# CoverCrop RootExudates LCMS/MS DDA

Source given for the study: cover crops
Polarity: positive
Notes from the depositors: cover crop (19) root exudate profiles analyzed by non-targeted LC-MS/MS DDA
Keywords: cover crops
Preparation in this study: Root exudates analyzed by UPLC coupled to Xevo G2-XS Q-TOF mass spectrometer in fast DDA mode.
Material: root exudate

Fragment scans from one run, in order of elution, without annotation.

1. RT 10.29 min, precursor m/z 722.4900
89.060 ... 17;
119.086 ... 10;
131.069 ... 14;
133.087 ... 100;
165.095 ... 13;
167.107 ... 10;
168.140 ... 10;
175.104 ... 22;
177.116 ... 31;
191.105 ... 10;
221.137 ... 25;
247.207 ... 26;
265.167 ... 23;
273.227 ... 9;
291.216 ... 10;
291.237 ... 76;
292.235 ... 17;
309.190 ... 16;
315.194 ... 22;
335.259 ... 28;
367.207 ... 10;
371.166 ... 18;
377.229 ... 9;
379.307 ... 15;
489.872 ... 16;
555.395 ... 11;
576.334 ... 15;
579.338 ... 11;
640.294 ... 18;
640.958 ... 10;
663.373 ... 11;
705.452 ... 16;
705.483 ... 97;
706.475 ... 37;
706.499 ... 32;
719.924 ... 22

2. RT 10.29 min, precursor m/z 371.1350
69.068 ... 5;
93.073 ... 5;
105.073 ... 6;
107.088 ... 8;
121.064 ... 5;
121.089 ... 30;
121.099 ... 7;
123.080 ... 5;
133.085 ... 5;
148.114 ... 11;
170.111 ... 5;
172.109 ... 11;
175.141 ... 6;
178.122 ... 5;
195.166 ... 5;
203.165 ... 9;
223.144 ... 11;
231.145 ... 5;
241.063 ... 5;
244.139 ... 7;
246.087 ... 5;
247.989 ... 47;
247.999 ... 100;
249.009 ... 5;
253.135 ... 5;
302.223 ... 12;
306.912 ... 5;
311.200 ... 7;
325.228 ... 5;
326.245 ... 6;
328.238 ... 6;
330.071 ... 9;
331.086 ... 13;
331.203 ... 13;
333.074 ... 7;
353.207 ... 18

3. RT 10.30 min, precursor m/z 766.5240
87.048 ... 30;
89.060 ... 25;
131.070 ... 7;
133.089 ... 41;
135.080 ... 8;
135.107 ... 7;
175.096 ... 12;
175.108 ... 20;
177.105 ... 10;
177.114 ... 48;
221.140 ... 14;
223.153 ... 9;
247.209 ... 14;
255.152 ... 8;
255.175 ... 14;
265.173 ... 12;
279.161 ... 16;
291.229 ... 17;
291.245 ... 17;
297.169 ... 9;
335.255 ... 16;
336.275 ... 16;
427.305 ... 7;
571.313 ... 9;
625.427 ... 7;
630.398 ... 7;
654.338 ... 20;
662.420 ... 7;
663.065 ... 12;
705.478 ... 8;
705.505 ... 7;
749.435 ... 9;
749.506 ... 100;
749.541 ... 19;
750.496 ... 17;
750.525 ... 22

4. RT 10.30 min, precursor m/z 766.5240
87.046 ... 14;
89.060 ... 14;
131.070 ... 31;
133.089 ... 76;
147.089 ... 7;
155.112 ... 6;
175.090 ... 11;
175.098 ... 6;
177.108 ... 19;
177.116 ... 17;
211.135 ... 6;
215.155 ... 9;
216.186 ... 12;
219.124 ... 13;
221.139 ... 8;
221.150 ... 10;
247.206 ... 7;
265.161 ... 10;
291.228 ... 20;
291.238 ... 22;
292.238 ... 7;
299.185 ... 7;
309.203 ... 6;
323.197 ... 8;
333.207 ... 7;
335.267 ... 20;
343.210 ... 7;
379.303 ... 7;
487.861 ... 11;
492.264 ... 15;
544.080 ... 8;
623.378 ... 7;
726.420 ... 6;
748.387 ... 11;
749.509 ... 100;
750.521 ... 7

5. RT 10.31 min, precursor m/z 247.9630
73.031 ... 3;
77.039 ... 3;
78.044 ... 7;
78.048 ... 16;
83.051 ... 3;
102.049 ... 6;
103.052 ... 30;
103.061 ... 4;
104.062 ... 58;
104.071 ... 8;
105.073 ... 8;
106.062 ... 20;
106.069 ... 8;
106.075 ... 3;
107.070 ... 8;
119.079 ... 3;
120.082 ... 21;
121.088 ... 100;
122.093 ... 16;
122.107 ... 4;
123.119 ... 5;
124.089 ... 7;
125.087 ... 3;
133.110 ... 4;
138.086 ... 4;
139.072 ... 4;
140.122 ... 7;
146.101 ... 4;
148.087 ... 9;
162.048 ... 4;
166.128 ... 6;
171.114 ... 4;
187.094 ... 11;
189.068 ... 4;
219.113 ... 4;
232.130 ... 4

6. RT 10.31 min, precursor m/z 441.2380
92.057 ... 38;
95.089 ... 44;
109.105 ... 81;
113.063 ... 83;
123.042 ... 40;
123.085 ... 40;
143.020 ... 51;
166.103 ... 40;
173.103 ... 68;
176.159 ... 43;
185.099 ... 54;
199.111 ... 56;
203.123 ... 52;
215.182 ... 46;
216.174 ... 41;
226.115 ... 38;
243.125 ... 79;
243.138 ... 52;
244.121 ... 54;
246.197 ... 73;
249.195 ... 71;
298.074 ... 52;
312.887 ... 38;
315.213 ... 40;
315.241 ... 48;
316.152 ... 40;
322.199 ... 78;
342.805 ... 40;
345.155 ... 52;
346.951 ... 68;
381.277 ... 57;
384.255 ... 40;
397.177 ... 100;
400.192 ... 40;
405.267 ... 48;
421.253 ... 51

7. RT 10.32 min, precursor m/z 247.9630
78.052 ... 29;
79.048 ... 16;
81.074 ... 5;
91.065 ... 5;
92.060 ... 4;
103.056 ... 14;
103.064 ... 8;
104.062 ... 79;
105.063 ... 9;
106.062 ... 26;
106.070 ... 50;
107.071 ... 4;
118.068 ... 4;
118.946 ... 7;
119.085 ... 5;
120.082 ... 32;
121.088 ... 100;
121.094 ... 54;
122.059 ... 4;
122.089 ... 10;
122.096 ... 7;
123.085 ... 4;
124.055 ... 4;
124.089 ... 10;
125.065 ... 4;
130.061 ... 4;
148.094 ... 4;
174.145 ... 9;
175.089 ... 5;
189.061 ... 5;
193.071 ... 7;
203.132 ... 5;
220.092 ... 6;
220.116 ... 9;
233.068 ... 5;
234.060 ... 9

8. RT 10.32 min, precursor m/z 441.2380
81.070 ... 34;
103.054 ... 38;
118.974 ... 32;
134.099 ... 100;
148.113 ... 34;
149.095 ... 38;
195.102 ... 37;
197.098 ... 37;
198.018 ... 34;
200.108 ... 100;
217.178 ... 34;
218.154 ... 37;
227.183 ... 48;
238.008 ... 34;
239.177 ... 32;
257.147 ... 48;
274.146 ... 80;
285.190 ... 51;
331.168 ... 35;
339.143 ... 61;
355.194 ... 37;
363.229 ... 39;
367.201 ... 37;
388.157 ... 46;
395.141 ... 77;
401.211 ... 63;
414.060 ... 41;
423.242 ... 37;
423.319 ... 40;
424.109 ... 46;
424.257 ... 61;
424.302 ... 66;
433.775 ... 38

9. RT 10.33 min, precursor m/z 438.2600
98.061 ... 33;
99.083 ... 33;
110.107 ... 93;
111.114 ... 32;
133.092 ... 32;
135.089 ... 63;
144.092 ... 34;
145.104 ... 54;
155.126 ... 32;
173.090 ... 36;
173.097 ... 34;
193.128 ... 47;
221.133 ... 79;
236.141 ... 33;
245.083 ... 36;
252.170 ... 32;
255.182 ... 37;
263.199 ... 55;
282.244 ... 34;
283.170 ... 71;
297.178 ... 62;
322.088 ... 33;
325.239 ... 32;
351.188 ... 32;
351.216 ... 32;
368.080 ... 32;
371.166 ... 100;
407.206 ... 84;
416.231 ... 47;
420.292 ... 38;
421.315 ... 36;
436.714 ... 59

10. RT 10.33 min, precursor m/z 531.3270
117.064 ... 11;
123.080 ... 16;
137.057 ... 8;
165.090 ... 10;
195.110 ... 12;
207.177 ... 10;
209.104 ... 15;
219.095 ... 9;
261.113 ... 8;
261.149 ... 11;
267.121 ... 12;
297.119 ... 10;
299.038 ... 8;
309.221 ... 14;
311.269 ... 8;
331.164 ... 12;
331.217 ... 8;
339.760 ... 9;
363.168 ... 9;
365.265 ... 8;
368.668 ... 9;
387.239 ... 10;
437.244 ... 8;
439.264 ... 8;
443.334 ... 12;
447.300 ... 8;
460.307 ... 11;
471.310 ... 9;
487.789 ... 8;
490.304 ... 9;
491.267 ... 10;
502.206 ... 11;
503.277 ... 10;
506.314 ... 8;
510.322 ... 14;
531.322 ... 100

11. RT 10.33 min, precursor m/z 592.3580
85.077 ... 27;
127.160 ... 48;
144.078 ... 72;
177.072 ... 26;
178.164 ... 26;
193.086 ... 38;
209.113 ... 26;
244.175 ... 31;
248.133 ... 37;
255.122 ... 36;
300.161 ... 35;
305.224 ... 99;
325.255 ... 26;
342.227 ... 100;
362.709 ... 35;
362.757 ... 39;
371.166 ... 45;
380.160 ... 40;
387.292 ... 28;
394.034 ... 35;
396.103 ... 26;
407.205 ... 35;
408.221 ... 34;
442.203 ... 31;
447.196 ... 43;
489.349 ... 29;
494.311 ... 31;
517.268 ... 29;
534.300 ... 48;
536.315 ... 45;
551.373 ... 47;
558.311 ... 45;
574.019 ... 27

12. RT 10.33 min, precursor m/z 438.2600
71.091 ... 36;
84.118 ... 31;
87.043 ... 31;
95.045 ... 33;
97.074 ... 63;
109.062 ... 40;
123.080 ... 33;
135.044 ... 39;
139.118 ... 31;
183.123 ... 34;
189.094 ... 31;
190.070 ... 34;
191.155 ... 31;
193.145 ... 54;
208.074 ... 34;
243.138 ... 34;
247.205 ... 51;
306.123 ... 39;
308.157 ... 34;
315.197 ... 40;
319.229 ... 50;
327.255 ... 37;
355.181 ... 39;
356.347 ... 39;
378.221 ... 40;
387.781 ... 100;
398.274 ... 61;
406.309 ... 70;
422.324 ... 46

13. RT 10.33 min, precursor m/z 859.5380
123.077 ... 1;
205.039 ... 1;
267.104 ... 1;
289.156 ... 1;
339.345 ... 2;
397.388 ... 1;
425.257 ... 1;
445.251 ... 1;
450.236 ... 2;
455.246 ... 1;
483.264 ... 1;
487.231 ... 2;
547.294 ... 1;
561.943 ... 3;
581.842 ... 1;
635.192 ... 1;
643.288 ... 1;
661.361 ... 2;
687.449 ... 1;
720.029 ... 1;
741.369 ... 2;
752.340 ... 2;
758.373 ... 2;
759.425 ... 1;
767.915 ... 1;
779.952 ... 3;
811.998 ... 2;
822.492 ... 1;
851.932 ... 2;
852.004 ... 1;
855.183 ... 1;
859.534 ... 100

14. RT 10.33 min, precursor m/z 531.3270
98.992 ... 52;
102.063 ... 53;
109.076 ... 34;
111.084 ... 37;
122.096 ... 49;
135.085 ... 40;
137.064 ... 47;
146.090 ... 42;
149.096 ... 88;
159.117 ... 56;
171.010 ... 41;
209.121 ... 40;
253.114 ... 52;
277.213 ... 40;
295.147 ... 41;
321.145 ... 41;
334.226 ... 38;
335.191 ... 55;
357.217 ... 86;
358.165 ... 40;
363.160 ... 55;
363.179 ... 100;
375.213 ... 37;
387.161 ... 34;
390.284 ... 55;
412.041 ... 36;
413.259 ... 41;
443.295 ... 38;
455.137 ... 38;
473.314 ... 55;
473.341 ... 34;
479.796 ... 63;
485.344 ... 34;
488.290 ... 36;
492.279 ... 56;
508.965 ... 41

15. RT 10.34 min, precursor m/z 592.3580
87.062 ... 53;
107.087 ... 63;
123.083 ... 47;
133.079 ... 60;
167.115 ... 45;
177.028 ... 40;
182.068 ... 64;
187.113 ... 51;
188.108 ... 77;
225.113 ... 63;
229.190 ... 42;
254.130 ... 44;
310.234 ... 65;
337.219 ... 53;
338.163 ... 36;
371.172 ... 82;
373.184 ... 35;
403.283 ... 37;
405.096 ... 49;
405.779 ... 80;
411.350 ... 38;
423.207 ... 35;
424.233 ... 37;
449.304 ... 50;
490.811 ... 100;
517.806 ... 46;
520.450 ... 53;
536.422 ... 33;
546.318 ... 56;
546.376 ... 45;
557.487 ... 56;
564.660 ... 49;
574.312 ... 35;
574.442 ... 51;
575.392 ... 35

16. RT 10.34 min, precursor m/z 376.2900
95.084 ... 30;
95.090 ... 63;
107.086 ... 33;
113.062 ... 21;
131.085 ... 38;
136.075 ... 21;
137.099 ... 21;
137.136 ... 36;
144.059 ... 48;
149.135 ... 24;
153.134 ... 32;
165.091 ... 27;
179.828 ... 22;
184.115 ... 46;
186.057 ... 65;
187.040 ... 23;
191.180 ... 21;
196.146 ... 22;
221.118 ... 24;
238.125 ... 22;
250.167 ... 100;
276.184 ... 42;
283.093 ... 40;
290.180 ... 23;
294.138 ... 26;
302.174 ... 26;
315.265 ... 22;
316.212 ... 50;
319.105 ... 55;
335.213 ... 30;
335.239 ... 49;
336.231 ... 43;
358.269 ... 50;
359.188 ... 26;
359.250 ... 31;
360.236 ... 48

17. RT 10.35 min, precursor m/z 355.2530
95.088 ... 31;
100.112 ... 21;
100.903 ... 15;
105.030 ... 16;
135.113 ... 18;
139.078 ... 15;
149.031 ... 40;
153.050 ... 15;
158.091 ... 20;
173.010 ... 20;
182.116 ... 20;
197.131 ... 34;
205.121 ... 21;
210.885 ... 18;
227.181 ... 100;
228.178 ... 15;
229.105 ... 16;
239.170 ... 16;
241.121 ... 16;
254.882 ... 19;
255.863 ... 36;
261.130 ... 15;
263.110 ... 24;
271.200 ... 18;
272.792 ... 18;
272.888 ... 18;
273.159 ... 18;
285.143 ... 15;
309.128 ... 21;
310.296 ... 15;
314.224 ... 15;
314.253 ... 71;
315.226 ... 66;
329.086 ... 18;
338.172 ... 15;
338.283 ... 18

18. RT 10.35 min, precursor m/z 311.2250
57.069 ... 27;
81.032 ... 20;
85.099 ... 21;
93.073 ... 33;
95.085 ... 35;
107.087 ... 29;
112.115 ... 31;
119.052 ... 19;
125.991 ... 22;
133.068 ... 25;
135.081 ... 28;
135.113 ... 21;
136.076 ... 23;
145.104 ... 23;
149.099 ... 34;
153.028 ... 22;
163.145 ... 23;
177.169 ... 27;
179.075 ... 31;
183.119 ... 20;
184.995 ... 21;
187.874 ... 24;
193.110 ... 33;
193.202 ... 20;
197.129 ... 23;
207.074 ... 31;
209.127 ... 27;
215.122 ... 100;
228.101 ... 28;
238.163 ... 42;
245.030 ... 31;
283.140 ... 21;
293.204 ... 24;
293.221 ... 41;
296.138 ... 20;
298.279 ... 21

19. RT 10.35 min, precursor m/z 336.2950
69.071 ... 43;
81.076 ... 11;
83.042 ... 10;
91.055 ... 41;
95.086 ... 100;
96.079 ... 12;
107.085 ... 22;
109.062 ... 15;
109.103 ... 83;
113.095 ... 14;
119.078 ... 17;
119.089 ... 16;
121.103 ... 37;
123.114 ... 20;
124.999 ... 15;
133.108 ... 16;
135.122 ... 36;
136.125 ... 12;
137.132 ... 12;
147.113 ... 25;
149.056 ... 11;
149.135 ... 35;
152.071 ... 21;
152.082 ... 12;
152.116 ... 18;
163.151 ... 11;
177.167 ... 16;
205.199 ... 17;
218.195 ... 14;
224.111 ... 19;
224.152 ... 39;
236.139 ... 14;
237.150 ... 13;
239.162 ... 17;
264.171 ... 11;
278.191 ... 11

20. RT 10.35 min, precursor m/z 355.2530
57.074 ... 33;
81.074 ... 25;
95.082 ... 24;
114.969 ... 20;
116.062 ... 36;
121.097 ... 21;
121.106 ... 20;
145.105 ... 25;
149.073 ... 20;
150.071 ... 21;
159.121 ... 21;
161.998 ... 24;
164.876 ... 100;
174.073 ... 24;
177.125 ... 84;
180.897 ... 23;
186.125 ... 30;
205.046 ... 27;
210.130 ... 33;
226.874 ... 30;
228.160 ... 21;
230.164 ... 26;
232.131 ... 27;
254.870 ... 39;
254.885 ... 24;
273.164 ... 25;
291.057 ... 37;
300.255 ... 53;
314.247 ... 40;
314.264 ... 35;
315.084 ... 65;
315.244 ... 71;
324.199 ... 63;
338.165 ... 28;
338.247 ... 44;
355.248 ... 41

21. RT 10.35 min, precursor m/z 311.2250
81.071 ... 20;
83.090 ... 35;
95.082 ... 23;
95.092 ... 35;
109.101 ... 68;
116.034 ... 21;
126.995 ... 23;
135.124 ... 100;
145.103 ... 37;
148.105 ... 26;
149.025 ... 31;
149.125 ... 24;
151.143 ... 21;
158.099 ... 28;
162.982 ... 21;
172.107 ... 70;
181.095 ... 24;
185.132 ... 24;
188.110 ... 24;
199.101 ... 44;
211.079 ... 27;
212.138 ... 25;
213.001 ... 28;
219.216 ... 35;
223.115 ... 38;
226.128 ... 21;
228.161 ... 68;
229.040 ... 31;
229.144 ... 32;
239.167 ... 28;
251.161 ... 21;
264.148 ... 24;
267.194 ... 23;
268.183 ... 23;
279.115 ... 21;
294.221 ... 26

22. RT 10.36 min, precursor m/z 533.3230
135.825 ... 34;
151.158 ... 41;
191.178 ... 32;
223.079 ... 25;
223.111 ... 30;
267.992 ... 27;
278.235 ... 36;
302.210 ... 30;
305.206 ... 28;
309.180 ... 44;
315.143 ... 25;
329.911 ... 32;
330.181 ... 100;
334.175 ... 37;
335.183 ... 41;
348.196 ... 49;
365.153 ... 65;
372.165 ... 30;
376.243 ... 25;
381.258 ... 29;
387.302 ... 27;
389.257 ... 43;
405.260 ... 40;
420.272 ... 30;
436.303 ... 27;
447.167 ... 37;
447.270 ... 25;
476.264 ... 27;
484.303 ... 33;
484.328 ... 54;
493.158 ... 25;
494.286 ... 42;
497.341 ... 41;
515.299 ... 29;
515.378 ... 37

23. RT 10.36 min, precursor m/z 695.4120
104.991 ... 13;
139.074 ... 9;
152.109 ... 8;
220.167 ... 6;
283.180 ... 6;
291.233 ... 6;
298.159 ... 11;
298.172 ... 25;
314.287 ... 5;
316.194 ... 10;
317.731 ... 6;
334.068 ... 7;
363.191 ... 6;
367.282 ... 13;
368.289 ... 8;
389.139 ... 5;
399.270 ... 6;
409.098 ... 5;
422.233 ... 6;
434.147 ... 7;
436.659 ... 7;
500.238 ... 7;
536.388 ... 7;
543.814 ... 17;
554.401 ... 100;
554.424 ... 27;
555.415 ... 31;
576.278 ... 7;
584.401 ... 5;
588.362 ... 6;
605.488 ... 5;
651.094 ... 6;
656.481 ... 5;
675.745 ... 16;
676.971 ... 9;
695.417 ... 52

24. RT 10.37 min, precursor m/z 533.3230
113.116 ... 42;
146.102 ... 59;
151.160 ... 100;
161.100 ... 56;
172.129 ... 47;
206.105 ... 74;
207.137 ... 30;
217.157 ... 33;
255.176 ... 30;
263.128 ... 29;
277.154 ... 33;
285.174 ... 33;
307.665 ... 57;
337.090 ... 31;
338.185 ... 63;
345.286 ... 32;
350.174 ... 29;
365.144 ... 59;
366.657 ... 30;
376.207 ... 29;
384.834 ... 31;
411.135 ... 73;
420.270 ... 34;
437.040 ... 27;
445.331 ... 47;
456.333 ... 27;
466.279 ... 37;
493.302 ... 34;
494.337 ... 29;
502.314 ... 45;
505.287 ... 62;
509.306 ... 33;
515.207 ... 32;
515.389 ... 62;
516.373 ... 47;
520.400 ... 31

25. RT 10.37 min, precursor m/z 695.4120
117.093 ... 6;
135.090 ... 7;
140.112 ... 7;
152.103 ... 8;
152.116 ... 6;
163.131 ... 6;
183.137 ... 6;
204.059 ... 10;
209.153 ... 6;
212.125 ... 8;
224.132 ... 17;
257.125 ... 6;
293.699 ... 10;
298.166 ... 20;
313.275 ... 9;
316.180 ... 8;
341.158 ... 6;
353.287 ... 9;
367.288 ... 9;
390.246 ... 10;
420.279 ... 9;
468.091 ... 8;
489.134 ... 8;
501.925 ... 6;
546.358 ... 5;
554.408 ... 100;
555.404 ... 53;
555.430 ... 43;
591.375 ... 6;
596.430 ... 9;
605.319 ... 6;
608.273 ... 5;
636.224 ... 5;
678.389 ... 6;
678.434 ... 8

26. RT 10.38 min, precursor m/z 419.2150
79.059 ... 26;
97.066 ... 49;
100.109 ... 31;
126.092 ... 30;
169.105 ... 34;
184.886 ... 51;
219.145 ... 40;
220.098 ... 29;
232.173 ... 46;
237.140 ... 30;
258.105 ... 46;
277.182 ... 76;
278.248 ... 64;
287.203 ... 45;
299.219 ... 33;
321.218 ... 27;
323.212 ... 26;
334.223 ... 47;
337.186 ... 27;
337.215 ... 26;
338.249 ... 34;
346.178 ... 31;
348.198 ... 51;
355.276 ... 29;
361.252 ... 100;
361.309 ... 29;
375.260 ... 62;
378.218 ... 31;
378.244 ... 33;
378.263 ... 36;
379.170 ... 27;
391.238 ... 31;
391.368 ... 27;
401.007 ... 28;
401.363 ... 33;
402.292 ... 100

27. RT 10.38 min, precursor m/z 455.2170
83.083 ... 40;
97.065 ... 41;
117.068 ... 40;
134.108 ... 48;
135.036 ... 38;
143.078 ... 41;
153.094 ... 74;
168.101 ... 79;
199.124 ... 43;
204.145 ... 43;
211.111 ... 71;
218.048 ... 62;
224.154 ... 100;
226.091 ... 62;
232.134 ... 47;
238.072 ... 41;
256.262 ... 40;
272.165 ... 60;
274.120 ... 43;
274.269 ... 41;
296.118 ... 52;
307.168 ... 47;
373.173 ... 62;
373.199 ... 64;
373.342 ... 59;
375.658 ... 60;
398.229 ... 45;
400.209 ... 45;
405.669 ... 66;
412.216 ... 43;
415.203 ... 55;
415.292 ... 67;
437.217 ... 100;
437.265 ... 55;
438.307 ... 100;
443.261 ... 60

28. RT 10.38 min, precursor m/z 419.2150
95.092 ... 18;
100.112 ... 22;
127.120 ... 55;
143.138 ... 18;
168.117 ... 24;
174.095 ... 21;
179.122 ... 18;
186.094 ... 21;
189.123 ... 22;
203.108 ... 25;
221.143 ... 21;
222.156 ... 31;
222.168 ... 32;
235.008 ... 27;
241.161 ... 17;
250.182 ... 19;
251.144 ... 21;
255.177 ... 18;
256.043 ... 17;
256.144 ... 21;
262.088 ... 27;
263.171 ... 100;
264.258 ... 21;
265.172 ... 18;
270.154 ... 17;
277.132 ... 19;
287.151 ... 35;
288.265 ... 18;
307.206 ... 22;
337.205 ... 17;
338.261 ... 17;
361.231 ... 71;
361.289 ... 18;
363.178 ... 56;
379.232 ... 19;
401.269 ... 43

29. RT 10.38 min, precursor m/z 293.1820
65.040 ... 31;
81.036 ... 68;
85.068 ... 30;
92.058 ... 19;
93.070 ... 23;
95.048 ... 100;
95.056 ... 33;
107.049 ... 29;
109.065 ... 19;
118.073 ... 18;
119.091 ... 47;
121.063 ... 19;
121.086 ... 20;
131.087 ... 51;
133.057 ... 20;
135.074 ... 24;
137.096 ... 30;
138.136 ... 21;
139.109 ... 37;
149.100 ... 57;
151.111 ... 56;
155.081 ... 20;
163.113 ... 67;
173.134 ... 37;
186.084 ... 23;
197.009 ... 39;
197.124 ... 29;
207.067 ... 20;
210.107 ... 46;
212.200 ... 19;
222.127 ... 52;
232.003 ... 27;
238.141 ... 38;
250.159 ... 30;
278.114 ... 22;
281.071 ... 21

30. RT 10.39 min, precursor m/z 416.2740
83.087 ... 42;
87.050 ... 30;
95.084 ... 29;
110.058 ... 25;
111.084 ... 29;
137.061 ... 31;
169.021 ... 54;
175.113 ... 30;
181.117 ... 25;
186.093 ... 31;
189.001 ... 28;
192.187 ... 37;
202.124 ... 65;
211.121 ... 35;
219.070 ... 40;
256.951 ... 33;
271.225 ... 31;
274.004 ... 29;
275.170 ... 35;
279.153 ... 51;
280.165 ... 29;
300.985 ... 37;
305.107 ... 36;
316.206 ... 67;
317.216 ... 29;
324.729 ... 30;
329.294 ... 29;
332.277 ... 43;
334.845 ... 70;
345.205 ... 34;
359.214 ... 55;
360.222 ... 27;
373.306 ... 100;
376.323 ... 84;
399.250 ... 70;
409.294 ... 30

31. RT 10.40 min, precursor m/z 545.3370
112.115 ... 44;
129.026 ... 35;
133.083 ... 40;
195.136 ... 37;
253.135 ... 35;
254.144 ... 43;
264.197 ... 74;
274.220 ... 53;
277.129 ... 37;
277.148 ... 44;
282.100 ... 37;
320.231 ... 74;
328.167 ... 33;
328.772 ... 37;
336.202 ... 41;
337.197 ... 45;
351.294 ... 31;
352.309 ... 31;
375.206 ... 44;
387.123 ... 30;
401.296 ... 70;
409.256 ... 29;
417.234 ... 29;
417.262 ... 100;
428.825 ... 54;
459.155 ... 54;
469.184 ... 29;
469.259 ... 37;
485.318 ... 29;
485.360 ... 68;
494.426 ... 50;
498.913 ... 34;
505.291 ... 75;
505.307 ... 76;
505.352 ... 31;
528.190 ... 40

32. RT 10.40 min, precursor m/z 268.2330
83.082 ... 4;
88.077 ... 10;
102.089 ... 5;
102.095 ... 6;
116.108 ... 4;
186.186 ... 100;
186.196 ... 22;
187.194 ... 13;
240.119 ... 6

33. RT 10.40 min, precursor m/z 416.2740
79.064 ... 77;
96.084 ... 39;
96.091 ... 46;
109.103 ... 55;
115.077 ... 52;
130.075 ... 35;
155.104 ... 35;
160.129 ... 34;
171.058 ... 37;
203.111 ... 56;
206.118 ... 51;
213.126 ... 72;
223.087 ... 41;
238.187 ... 38;
255.174 ... 51;
259.232 ... 35;
261.190 ... 35;
264.029 ... 45;
265.155 ... 37;
277.127 ... 34;
279.157 ... 89;
284.822 ... 35;
288.194 ... 38;
303.134 ... 54;
304.190 ... 62;
327.221 ... 61;
335.210 ... 39;
353.257 ... 35;
359.224 ... 100;
359.258 ... 54;
376.323 ... 94;
390.122 ... 44;
398.197 ... 38;
398.297 ... 37;
399.258 ... 35;
406.131 ... 39

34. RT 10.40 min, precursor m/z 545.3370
97.099 ... 19;
123.082 ... 40;
133.086 ... 57;
151.113 ... 24;
163.119 ... 25;
199.127 ... 27;
209.154 ... 26;
229.049 ... 24;
251.118 ... 19;
251.165 ... 20;
253.138 ... 97;
264.207 ... 21;
270.215 ... 20;
274.176 ... 23;
283.117 ... 21;
293.144 ... 25;
333.204 ... 45;
374.226 ... 33;
381.145 ... 28;
385.187 ... 30;
389.915 ... 20;
399.317 ... 28;
403.178 ... 26;
429.217 ... 28;
446.791 ... 50;
458.327 ... 24;
482.270 ... 29;
488.367 ... 41;
494.445 ... 24;
505.222 ... 25;
505.291 ... 100;
505.307 ... 94;
506.315 ... 21;
525.278 ... 19;
528.292 ... 25;
528.400 ... 40

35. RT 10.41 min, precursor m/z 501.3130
95.089 ... 9;
98.076 ... 7;
133.081 ... 7;
133.088 ... 12;
135.083 ... 7;
148.071 ... 8;
165.086 ... 11;
166.085 ... 7;
207.139 ... 8;
221.118 ... 7;
254.143 ... 7;
256.137 ... 8;
257.041 ... 8;
260.232 ... 7;
265.179 ... 8;
267.036 ... 8;
273.150 ... 16;
277.211 ... 7;
315.194 ... 14;
322.237 ... 7;
333.204 ... 13;
355.003 ... 7;
359.200 ... 16;
376.249 ... 7;
377.722 ... 7;
378.675 ... 9;
379.151 ... 24;
379.167 ... 100;
384.170 ... 16;
397.180 ... 7;
411.263 ... 11;
443.264 ... 16;
443.340 ... 22;
459.279 ... 9;
470.344 ... 9;
487.805 ... 8

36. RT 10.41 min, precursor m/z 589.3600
135.120 ... 9;
150.094 ... 9;
159.062 ... 5;
181.092 ... 6;
209.116 ... 5;
216.128 ... 6;
217.179 ... 6;
221.166 ... 9;
231.124 ... 7;
235.182 ... 6;
246.094 ... 5;
322.356 ... 16;
337.245 ... 6;
343.097 ... 7;
347.281 ... 7;
353.251 ... 8;
379.218 ... 5;
380.197 ... 6;
395.183 ... 12;
395.209 ... 11;
409.681 ... 5;
415.229 ... 12;
430.331 ... 6;
447.276 ... 7;
487.363 ... 5;
509.852 ... 8;
528.410 ... 6;
529.315 ... 8;
529.361 ... 14;
533.313 ... 5;
543.188 ... 6;
544.281 ... 6;
545.330 ... 14;
550.827 ... 7;
572.363 ... 8;
589.365 ... 100

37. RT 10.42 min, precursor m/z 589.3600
96.952 ... 22;
109.108 ... 26;
111.079 ... 24;
121.072 ... 60;
133.955 ... 26;
149.092 ... 22;
163.113 ... 32;
194.124 ... 35;
203.065 ... 27;
206.159 ... 22;
217.087 ... 22;
217.124 ... 54;
237.223 ... 27;
238.153 ... 24;
249.185 ... 26;
291.232 ... 24;
301.078 ... 37;
315.242 ... 24;
320.157 ... 25;
323.003 ... 32;
354.226 ... 22;
371.898 ... 22;
380.260 ... 29;
387.226 ... 32;
397.083 ... 25;
403.285 ... 30;
430.162 ... 64;
434.868 ... 22;
447.264 ... 100;
460.293 ... 48;
465.312 ... 41;
484.295 ... 27;
535.165 ... 23;
549.263 ... 27;
571.318 ... 38;
571.362 ... 30

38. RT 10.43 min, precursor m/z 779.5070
89.064 ... 1;
135.080 ... 1;
137.141 ... 1;
184.112 ... 1;
189.141 ... 1;
241.085 ... 1;
275.163 ... 1;
293.176 ... 1;
342.226 ... 1;
351.219 ... 3;
369.142 ... 1;
385.177 ... 1;
525.605 ... 2;
529.230 ... 1;
571.395 ... 1;
576.379 ... 1;
599.353 ... 1;
600.434 ... 1;
624.340 ... 3;
630.402 ... 1;
656.491 ... 1;
668.500 ... 1;
704.865 ... 1;
715.413 ... 1;
719.296 ... 1;
730.905 ... 1;
738.479 ... 1;
748.398 ... 1;
762.460 ... 1;
763.521 ... 1;
765.554 ... 1;
770.485 ... 1;
779.515 ... 100

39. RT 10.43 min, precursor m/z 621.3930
107.082 ... 19;
147.001 ... 24;
162.048 ... 18;
173.078 ... 18;
209.117 ... 18;
263.171 ... 18;
294.142 ... 24;
335.226 ... 100;
343.240 ... 21;
366.275 ... 24;
397.038 ... 51;
421.232 ... 18;
436.250 ... 17;
451.211 ... 32;
451.245 ... 20;
454.209 ... 21;
458.697 ... 30;
465.269 ... 17;
470.729 ... 18;
479.297 ... 17;
485.263 ... 26;
519.311 ... 18;
522.347 ... 25;
531.805 ... 23;
537.337 ... 20;
547.699 ... 17;
559.952 ... 21;
561.375 ... 32;
576.338 ... 21;
580.096 ... 18;
581.370 ... 22;
585.366 ... 38;
586.381 ... 24;
612.896 ... 20;
613.648 ... 21

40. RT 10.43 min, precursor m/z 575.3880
93.072 ... 40;
121.103 ... 78;
151.093 ... 50;
165.133 ... 46;
178.076 ... 44;
185.098 ... 60;
195.053 ... 38;
204.122 ... 57;
206.152 ... 44;
210.145 ... 43;
223.112 ... 37;
239.127 ... 38;
277.147 ... 40;
279.154 ... 43;
312.082 ... 100;
316.195 ... 43;
319.141 ... 40;
364.875 ... 37;
376.330 ... 41;
377.338 ... 94;
378.242 ... 60;
380.227 ... 37;
396.177 ... 53;
419.233 ... 84;
426.223 ... 38;
437.250 ... 47;
439.853 ... 68;
462.422 ... 73;
468.763 ... 43;
477.259 ... 48;
491.324 ... 50;
493.160 ... 68;
543.834 ... 44;
557.363 ... 90;
558.389 ... 62;
566.396 ... 44
